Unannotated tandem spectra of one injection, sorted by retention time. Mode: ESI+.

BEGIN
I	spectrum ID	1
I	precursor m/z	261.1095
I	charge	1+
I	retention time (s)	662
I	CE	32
          mz    abundance
=========================
     84.9590            1
    119.0829            1
    133.0178            1
    133.0644            1
    135.0121            2
    153.0238            1
    169.9218            1
    201.0411            1
    214.9591            1
    218.8640            1
    261.1086          100
END

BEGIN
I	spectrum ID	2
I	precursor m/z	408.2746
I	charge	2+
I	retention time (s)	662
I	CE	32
          mz    abundance
=========================
     81.0693           38
     84.0812          100
     95.0859           41
    297.1829           31
    299.1989           60
    340.2474           51
    348.7416           31
    349.2500           90
    349.7493           29
    357.7507           32
    358.2567           64
    363.2439           44
    371.7458           32
    372.2535           69
    380.7514           42
    381.2589           80
    390.1385           31
    390.2471           71
    390.7589           26
    399.2717           30
    463.3186           59
    465.3278           30
END

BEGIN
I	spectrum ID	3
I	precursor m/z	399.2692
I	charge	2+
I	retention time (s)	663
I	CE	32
          mz    abundance
=========================
     81.0696           41
     84.0807          100
     93.0696           21
     95.0857           24
    215.1414           23
    281.1903           21
    299.1986           67
    340.2470           60
    349.2504           73
    349.7527           22
    357.7471           20
    358.2542           49
    358.7563           20
    363.2452           29
    371.7405           25
    372.2519           54
    380.7491           30
    381.2602           51
    390.2627           60
    445.3111           32
    463.3149           70
    465.3304           24
END

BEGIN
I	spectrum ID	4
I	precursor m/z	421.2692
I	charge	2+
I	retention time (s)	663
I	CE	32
          mz    abundance
=========================
     70.0653            4
    105.3049            7
    114.1028           28
    215.1447            6
    299.2018            8
    359.2177            5
    385.2365            7
    386.2727            5
    389.1637           14
    394.2554            9
    394.7574            5
    403.2485          100
    403.7601            7
    412.2705           16
    412.7693            5
    445.3185            9
    463.3218            4
END

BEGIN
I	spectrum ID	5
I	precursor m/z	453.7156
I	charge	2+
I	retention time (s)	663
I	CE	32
          mz    abundance
=========================
     81.0701           11
    130.0658           20
    159.0926           14
    184.1700           87
    185.1728           22
    188.0717            9
    189.0061            9
    190.8728            9
    208.8863           11
    230.1752          100
    231.1804           23
    253.0957           13
    299.2043           11
    308.9325           11
    373.1462           28
    391.1553           56
    399.1619           16
    411.8856           12
    417.1714           15
    421.7090           16
    435.1749           28
    436.2748           10
END

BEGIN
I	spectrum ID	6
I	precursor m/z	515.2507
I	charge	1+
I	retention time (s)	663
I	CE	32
          mz    abundance
=========================
     54.9496           19
     84.0803           22
    133.0664           24
    159.0805           34
    189.1734           22
    191.1381           24
    215.1440           50
    281.1889           41
    287.7817           21
    299.2000           97
    302.8013           23
    400.0492           46
    444.0669          100
    475.8876           22
    479.1552           58
    482.2929           48
    483.2942           45
    497.1540           60
END

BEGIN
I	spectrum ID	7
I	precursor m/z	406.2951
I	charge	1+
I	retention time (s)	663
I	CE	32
          mz    abundance
=========================
     55.0542           34
     81.0701           50
     84.0806           73
     95.0849           49
    179.0940           32
    205.8697           26
    233.0656           26
    271.1685           36
    289.1786           30
    306.1751           80
    370.2337           26
    379.2443           36
    388.1342           72
    388.2462           45
    389.1372          100
END

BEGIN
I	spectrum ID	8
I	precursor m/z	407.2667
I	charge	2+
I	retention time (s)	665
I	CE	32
          mz    abundance
=========================
     81.0699           41
     84.0808          100
     93.0699           22
     95.0857           31
    259.0641           23
    299.1974           30
    348.2432           64
    348.7453           37
    357.2492           71
    357.7430           30
    366.2538           28
    370.7348           22
    371.2448           36
    375.1813           21
    380.2483           90
    380.7563           31
    389.1420          100
    389.2529           69
    389.7561           31
    398.2650           28
    461.2978           38
    463.3241           25
END

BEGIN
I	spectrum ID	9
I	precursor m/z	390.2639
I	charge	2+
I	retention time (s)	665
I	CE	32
          mz    abundance
=========================
     55.0547           25
     81.0699           20
     84.0808           56
     95.0855           23
    299.2014           25
    301.2216           17
    331.2368           19
    340.2459           89
    340.7469           35
    349.2487          100
    349.7560           33
    358.2547           33
    358.7561           18
    363.2453           31
    372.1466           26
    372.2523           30
    373.1633           28
    380.7631           17
    381.2548           21
    415.2945           17
    462.3046           18
    463.3160           20
END

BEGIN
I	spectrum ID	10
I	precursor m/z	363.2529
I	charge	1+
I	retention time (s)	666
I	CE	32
          mz    abundance
=========================
     67.0543           43
     79.0545           58
     81.0702           45
     84.0813           64
     93.0700           55
     95.0866           52
    119.0864           38
    131.0877           35
    169.0982           33
    169.9696           27
    313.1817           43
    327.2305           81
    340.2494           70
    345.2393           72
    354.2474           41
    363.2543          100
END

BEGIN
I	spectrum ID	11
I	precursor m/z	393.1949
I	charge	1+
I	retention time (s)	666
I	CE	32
          mz    abundance
=========================
     67.0541            4
     81.0707            6
    113.0057            4
    128.0345           17
    129.0370            5
    142.1645            4
    187.0075            5
    241.0737            5
    299.2034            7
    333.1349            5
    357.1713           26
    375.1934          100
END

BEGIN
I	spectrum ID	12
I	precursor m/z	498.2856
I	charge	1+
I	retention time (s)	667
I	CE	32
          mz    abundance
=========================
    107.0476            3
    256.1345            5
    302.7957            4
    361.2657            3
    398.1967            6
    452.2818            3
    480.2798            8
    498.2895          100
END

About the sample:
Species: Homo sapiens
Mass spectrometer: Thermo Q Exactive HF-X Orbitrap
Study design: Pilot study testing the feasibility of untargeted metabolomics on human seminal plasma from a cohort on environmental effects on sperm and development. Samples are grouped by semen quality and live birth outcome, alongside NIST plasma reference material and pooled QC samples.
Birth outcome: Live birth
Material: seminal plasma
Clinical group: normal semen quality
Run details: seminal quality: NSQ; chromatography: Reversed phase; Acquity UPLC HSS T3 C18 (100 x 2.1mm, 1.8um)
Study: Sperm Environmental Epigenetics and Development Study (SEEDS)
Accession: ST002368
